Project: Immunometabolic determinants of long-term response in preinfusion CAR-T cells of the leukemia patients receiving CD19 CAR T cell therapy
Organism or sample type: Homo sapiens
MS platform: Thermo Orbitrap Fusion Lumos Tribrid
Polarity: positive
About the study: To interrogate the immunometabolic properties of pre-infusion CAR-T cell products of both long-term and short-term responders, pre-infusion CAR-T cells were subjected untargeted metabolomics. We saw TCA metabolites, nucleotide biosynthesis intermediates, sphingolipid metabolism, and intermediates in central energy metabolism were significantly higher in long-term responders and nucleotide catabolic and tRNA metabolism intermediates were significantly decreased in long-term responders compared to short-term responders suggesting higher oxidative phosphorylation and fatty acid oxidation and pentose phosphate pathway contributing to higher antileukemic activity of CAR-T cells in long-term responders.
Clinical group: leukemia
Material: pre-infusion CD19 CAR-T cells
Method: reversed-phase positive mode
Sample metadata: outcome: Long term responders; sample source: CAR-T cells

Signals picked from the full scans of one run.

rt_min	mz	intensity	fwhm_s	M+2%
11.97	895.715	3.8e5	5	-
11.97	924.657	3.8e5	4	-
11.97	218.211	3.8e5	3	-
11.97	1001.531	3.4e5	3	-
11.97	493.122	3.3e5	3	-
11.97	732.588	2.2e5	8	-
11.97	907.527	2.2e5	5	-
11.97	876.568	2.1e5	3	-
11.97	824.649	2.0e5	7	-
11.97	561.110	2.0e5	4	-
11.97	878.579	1.9e5	5	-
11.97	807.637	1.9e5	8	-
11.97	880.698	1.9e5	6	-
11.97	790.571	1.8e5	9	-
11.97	653.551	1.8e5	6	-
11.97	923.743	1.7e5	5	-
11.97	871.712	1.6e5	3	-
11.98	242.926	1.5e6	3	-
11.98	807.573	1.4e6	10	-
11.98	186.222	9.1e5	3	-
11.98	634.876	7.0e5	3	-
11.98	144.982	6.4e5	19	-
11.98	114.091	6.1e5	3	-
11.98	142.159	3.8e5	3	-
11.98	138.091	3.7e5	7	-
11.98	310.913	3.4e5	2	-
11.98	852.730	3.2e5	8	-
11.98	352.898	3.2e5	5	-
11.98	200.237	2.8e5	2	-
11.98	848.540	2.8e5	4	-
11.98	621.434	2.3e5	18	-
11.98	136.112	2.1e5	3	-
11.98	869.699	1.9e5	3	-
11.98	108.081	1.9e5	2	-
11.99	140.068	1.3e6	2	-
11.99	566.889	1.0e6	3	-
11.99	540.890	1.0e6	3	-
11.99	798.540	8.6e5	5	19
11.99	608.877	8.3e5	3	-
11.99	446.888	7.8e5	3	-
11.99	702.864	7.3e5	3	-
11.99	378.900	6.5e5	3	-
11.99	472.902	5.7e5	3	-
11.99	770.851	5.3e5	3	-
11.99	838.838	5.1e5	3	-
11.99	488.873	5.1e5	3	-
11.99	420.885	5.0e5	5	-
11.99	624.850	4.0e5	2	-
11.99	514.875	4.0e5	3	-
11.99	556.861	3.6e5	3	-
11.99	760.823	3.0e5	2	-
11.99	156.042	3.0e5	3	-
11.99	152.071	2.9e5	4	-
11.99	692.836	2.6e5	2	-
11.99	824.548	2.5e5	5	-
11.99	918.541	2.3e5	5	-
11.99	826.571	2.2e5	3	-
11.99	676.864	1.8e5	3	-
12.00	744.852	2.6e5	2	-
12.00	678.507	1.6e5	11	-
12.01	746.569	1.2e6	11	-
12.01	833.588	9.5e5	10	-
12.01	720.591	6.9e5	10	-
12.01	802.727	6.7e5	11	-
12.01	772.621	5.7e5	11	-
12.01	701.560	5.4e5	11	-
12.01	184.073	4.7e5	11	-
12.01	718.575	4.0e5	10	-
12.01	706.538	3.9e5	13	-
12.01	731.607	3.7e5	11	-
12.01	704.523	3.7e5	11	-
12.01	720.554	3.5e5	10	-
12.01	801.619	2.8e5	11	-
12.01	675.544	2.4e5	9	-
12.02	140.068	9.7e5	2	-
12.02	178.283	7.4e5	5	-
12.02	306.895	4.4e5	3	-
12.02	496.340	2.7e5	14	-
12.02	442.870	2.6e5	3	-
12.02	828.738	2.3e5	11	-
12.02	308.890	2.0e5	4	-
12.03	217.120	1.2e6	2	-
12.03	151.098	1.1e6	2	-
12.03	192.124	8.0e5	2	-
12.03	288.922	6.1e5	4	-
12.03	202.109	5.6e5	3	-
12.03	149.082	4.4e5	3	-
12.03	165.113	4.1e5	2	-
12.03	321.315	2.8e5	4	-
12.03	125.082	2.2e5	4	-
12.03	356.909	1.8e5	3	-
12.03	238.907	1.8e5	3	-
12.03	270.242	1.8e5	7	-
12.03	352.340	1.7e5	3	-
12.03	195.123	1.6e5	7	-
12.04	110.071	1.0e6	3	-
12.04	128.019	8.7e5	3	22
12.04	110.009	8.1e5	3	-
12.04	153.113	6.6e5	2	-
12.04	122.071	6.0e5	3	-
